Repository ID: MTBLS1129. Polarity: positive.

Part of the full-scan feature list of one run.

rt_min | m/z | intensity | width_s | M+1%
0.59 | 324.044 | 1.4e4 | 2 | 12
0.59 | 444.010 | 1.1e4 | 3 | -
0.59 | 233.059 | 9.4e3 | 3 | -
0.59 | 471.052 | 4.3e3 | 3 | -
0.59 | 291.063 | 4.1e3 | 2 | -
0.59 | 436.051 | 3.1e3 | 3 | -
0.59 | 260.516 | 2.7e3 | 3 | -
0.59 | 193.003 | 2.0e4 | 3 | -
0.59 | 328.535 | 1.8e4 | 2 | 33
0.59 | 300.007 | 1.2e4 | 3 | 15
0.59 | 120.019 | 8.5e3 | 3 | -
0.59 | 173.522 | 7.2e3 | 3 | -
0.59 | 653.119 | 6.0e3 | 2 | -
0.59 | 320.545 | 5.5e3 | 2 | -
0.59 | 203.150 | 5.4e3 | 7 | -
0.59 | 401.063 | 5.1e3 | 3 | -
0.59 | 256.990 | 3.2e3 | 3 | -
0.59 | 208.976 | 3.0e3 | 3 | -
0.59 | 290.079 | 2.8e3 | 1 | -
0.59 | 165.025 | 2.7e3 | 2 | -
0.60 | 205.021 | 2.1e4 | 3 | 21
0.60 | 409.001 | 2.0e4 | 3 | -
0.60 | 374.026 | 1.9e4 | 3 | 17
0.60 | 311.030 | 1.9e4 | 2 | 12
0.60 | 295.062 | 1.1e4 | 3 | -
0.60 | 117.518 | 1.0e4 | 3 | -
0.60 | 358.044 | 5.6e3 | 2 | -
0.60 | 341.061 | 5.4e3 | 3 | -
0.60 | 94.039 | 4.9e3 | 3 | -
0.60 | 291.999 | 4.7e3 | 3 | -
0.60 | 327.002 | 4.7e3 | 2 | 23
0.60 | 288.028 | 4.4e3 | 2 | -
0.60 | 670.070 | 4.2e3 | 3 | 26
0.60 | 466.098 | 3.6e3 | 3 | -
0.60 | 617.993 | 3.1e3 | 3 | -
0.60 | 393.027 | 2.9e3 | 3 | 35
0.60 | 316.012 | 2.8e3 | 3 | -
0.60 | 237.989 | 1.6e4 | 4 | -
0.60 | 156.021 | 1.0e4 | 3 | 18
0.60 | 236.970 | 1.0e4 | 3 | -
0.60 | 239.006 | 6.9e3 | 3 | -
0.60 | 108.513 | 4.8e3 | 3 | -
0.61 | 499.028 | 1.4e4 | 3 | -
0.61 | 239.009 | 7.0e3 | 4 | -
0.61 | 126.524 | 4.3e3 | 3 | -
0.61 | 332.073 | 4.1e3 | 4 | -
0.61 | 481.014 | 3.5e3 | 3 | -
0.62 | 362.993 | 4.4e3 | 4 | -
0.62 | 347.025 | 1.1e4 | 4 | -
0.62 | 390.984 | 3.1e3 | 4 | -
0.63 | 422.027 | 9.4e3 | 4 | 15
0.63 | 404.015 | 9.1e3 | 4 | -
0.63 | 213.014 | 6.9e3 | 4 | -
0.63 | 258.943 | 3.6e3 | 7 | -
0.63 | 257.975 | 3.0e3 | 2 | -
0.64 | 229.155 | 1.3e4 | 3 | 12
0.64 | 247.044 | 3.1e3 | 7 | -
0.65 | 218.983 | 3.6e3 | 3 | -
0.65 | 204.995 | 3.3e3 | 7 | -
0.65 | 112.006 | 2.9e3 | 66 | -
0.66 | 282.119 | 1.5e4 | 3 | 13
0.66 | 202.517 | 7.1e3 | 5 | -
0.66 | 150.076 | 5.3e3 | 3 | -
0.66 | 386.022 | 3.6e3 | 4 | -
0.67 | 223.029 | 1.9e4 | 5 | 17
0.67 | 250.093 | 1.2e4 | 4 | 11
0.67 | 370.050 | 1.0e4 | 4 | 11
0.67 | 269.529 | 9.4e3 | 4 | -
0.67 | 445.053 | 5.8e3 | 5 | 21
0.67 | 255.003 | 5.5e3 | 3 | -
0.67 | 257.059 | 3.2e3 | 3 | -
0.67 | 427.046 | 2.9e3 | 5 | 27
0.67 | 125.516 | 2.8e3 | 4 | -
0.67 | 320.944 | 2.7e3 | 4 | -
0.68 | 232.035 | 5.4e3 | 3 | 21
0.68 | 328.081 | 4.5e3 | 4 | -
0.68 | 296.029 | 4.2e3 | 4 | -
0.68 | 288.962 | 3.9e3 | 3 | -
0.68 | 278.020 | 3.5e3 | 2 | -
0.68 | 211.522 | 3.5e3 | 6 | -
0.68 | 158.153 | 3.4e3 | 4 | 15
0.68 | 206.044 | 2.9e3 | 6 | -
0.68 | 193.511 | 2.9e3 | 4 | -
0.68 | 161.092 | 2.7e3 | 3 | -
0.68 | 130.049 | 1.9e4 | 4 | -
0.68 | 273.041 | 6.8e3 | 4 | -
0.68 | 167.996 | 2.7e3 | 3 | -
0.69 | 241.153 | 1.8e4 | 4 | -
0.71 | 112.978 | 2.8e3 | 7 | -
0.71 | 227.066 | 6.7e3 | 6 | -
0.72 | 298.044 | 3.9e3 | 8 | -
0.72 | 218.980 | 3.5e3 | 13 | -
0.73 | 345.029 | 7.6e3 | 9 | -
0.73 | 318.068 | 2.7e3 | 9 | 41
0.73 | 346.028 | 3.0e3 | 2 | -
0.74 | 281.086 | 3.2e3 | 5 | -
0.74 | 140.999 | 5.4e3 | 26 | -
0.75 | 203.033 | 1.1e4 | 11 | -
0.75 | 236.070 | 9.5e3 | 13 | -
0.75 | 220.023 | 6.0e3 | 12 | -
0.75 | 257.975 | 5.4e3 | 10 | -
0.76 | 298.040 | 4.1e3 | 11 | -
0.77 | 169.048 | 3.1e3 | 1 | -
0.78 | 206.047 | 4.0e3 | 5 | -
0.78 | 277.032 | 2.8e3 | 8 | -
0.78 | 172.999 | 3.6e3 | 11 | -
0.79 | 291.987 | 3.6e3 | 8 | -
0.79 | 402.011 | 6.9e3 | 10 | 15
0.80 | 364.064 | 2.1e4 | 9 | 10
0.80 | 461.047 | 2.8e3 | 10 | -
0.80 | 430.991 | 2.7e3 | 7 | -
0.81 | 412.980 | 7.3e3 | 7 | -
0.81 | 386.044 | 6.8e3 | 10 | 19
0.81 | 118.122 | 5.5e3 | 13 | -
0.81 | 309.998 | 5.4e3 | 9 | 18
0.81 | 135.029 | 5.3e3 | 10 | -
0.81 | 397.003 | 4.1e3 | 7 | 23
0.81 | 231.029 | 3.4e3 | 4 | -
0.81 | 365.064 | 2.7e3 | 3 | -
0.81 | 323.544 | 6.7e3 | 5 | 30
0.81 | 181.025 | 5.9e3 | 4 | -
0.82 | 346.021 | 1.0e4 | 7 | -
0.82 | 380.994 | 9.1e3 | 6 | -
0.82 | 424.101 | 8.9e3 | 10 | -
0.82 | 495.031 | 4.9e3 | 6 | 18
0.82 | 445.580 | 3.2e3 | 5 | 56
0.82 | 130.016 | 3.1e3 | 7 | -
0.82 | 264.051 | 1.5e4 | 3 | -
0.82 | 203.007 | 9.8e3 | 2 | -
0.82 | 251.084 | 6.7e3 | 5 | -
0.82 | 196.987 | 6.6e3 | 6 | -
0.82 | 590.090 | 3.9e3 | 5 | 32
0.82 | 464.551 | 3.6e3 | 4 | -
0.82 | 213.510 | 3.6e3 | 7 | -
0.83 | 313.051 | 2.1e4 | 6 | 20
0.83 | 162.529 | 1.3e4 | 6 | 12
0.83 | 405.058 | 1.1e4 | 4 | 25
0.83 | 210.018 | 7.4e3 | 6 | -
0.83 | 388.065 | 7.1e3 | 6 | -
0.83 | 192.007 | 6.6e3 | 6 | -
0.83 | 180.540 | 6.4e3 | 6 | -
0.83 | 646.081 | 4.2e3 | 4 | -
0.83 | 399.003 | 3.7e3 | 6 | -
0.83 | 347.038 | 1.1e4 | 6 | -
0.83 | 573.097 | 8.6e3 | 5 | 26
0.83 | 527.094 | 4.3e3 | 4 | 18
0.83 | 625.063 | 3.7e3 | 4 | 33
0.83 | 281.044 | 3.0e3 | 4 | -
0.83 | 222.516 | 2.7e3 | 7 | -
0.84 | 373.560 | 3.9e3 | 3 | 47
0.84 | 562.066 | 2.7e3 | 3 | 49
0.84 | 464.095 | 1.3e4 | 4 | 19
0.84 | 283.024 | 9.9e3 | 6 | -
0.84 | 200.127 | 3.4e3 | 4 | -
0.84 | 510.103 | 3.2e3 | 3 | -
0.84 | 169.044 | 2.8e3 | 6 | -
0.84 | 448.114 | 2.7e3 | 4 | -
0.85 | 301.075 | 2.8e3 | 8 | -
0.85 | 121.064 | 6.5e3 | 4 | -
0.86 | 204.061 | 1.1e4 | 4 | 10
0.86 | 401.100 | 8.0e3 | 3 | -
0.86 | 118.064 | 7.6e3 | 3 | -
0.86 | 317.998 | 7.0e3 | 4 | 17
0.86 | 250.054 | 3.6e3 | 3 | -
0.86 | 342.061 | 2.7e3 | 3 | -
0.86 | 349.984 | 4.7e3 | 4 | -
0.86 | 298.039 | 4.1e3 | 5 | -
0.87 | 258.133 | 3.3e3 | 3 | -
0.87 | 255.000 | 2.6e3 | 3 | -
0.88 | 230.184 | 5.7e3 | 5 | -
0.88 | 203.034 | 9.8e3 | 3 | -
0.89 | 324.076 | 2.9e3 | 3 | -
0.89 | 360.024 | 5.6e3 | 6 | 17
0.90 | 173.029 | 7.2e3 | 3 | -
0.90 | 189.521 | 2.9e3 | 5 | -
0.90 | 272.960 | 8.1e3 | 4 | -
0.90 | 344.058 | 7.4e3 | 6 | -
0.90 | 331.002 | 3.4e3 | 3 | -
0.90 | 331.994 | 2.6e3 | 4 | -
0.91 | 236.073 | 9.7e3 | 3 | -
0.91 | 322.076 | 8.7e3 | 5 | -
0.91 | 202.038 | 6.0e3 | 4 | -
0.91 | 247.048 | 4.9e3 | 3 | -
0.91 | 304.066 | 3.5e3 | 4 | -
0.91 | 419.057 | 3.2e3 | 6 | -
0.92 | 132.101 | 1.8e4 | 3 | -
0.92 | 86.096 | 1.5e4 | 3 | 6
0.92 | 275.090 | 3.3e3 | 3 | -
0.92 | 216.053 | 1.8e4 | 4 | -
0.92 | 275.094 | 3.5e3 | 3 | -
0.92 | 276.069 | 2.6e3 | 5 | -
0.93 | 416.027 | 3.0e3 | 4 | 34
0.94 | 409.198 | 2.7e3 | 5 | 46
0.95 | 255.000 | 3.2e3 | 2 | -
0.95 | 172.999 | 3.1e3 | 5 | -
0.95 | 316.051 | 3.1e3 | 19 | -
0.96 | 241.156 | 8.0e3 | 4 | -
0.96 | 118.122 | 4.6e3 | 6 | -
0.96 | 412.983 | 4.1e3 | 3 | 30
0.97 | 176.036 | 1.5e4 | 4 | -
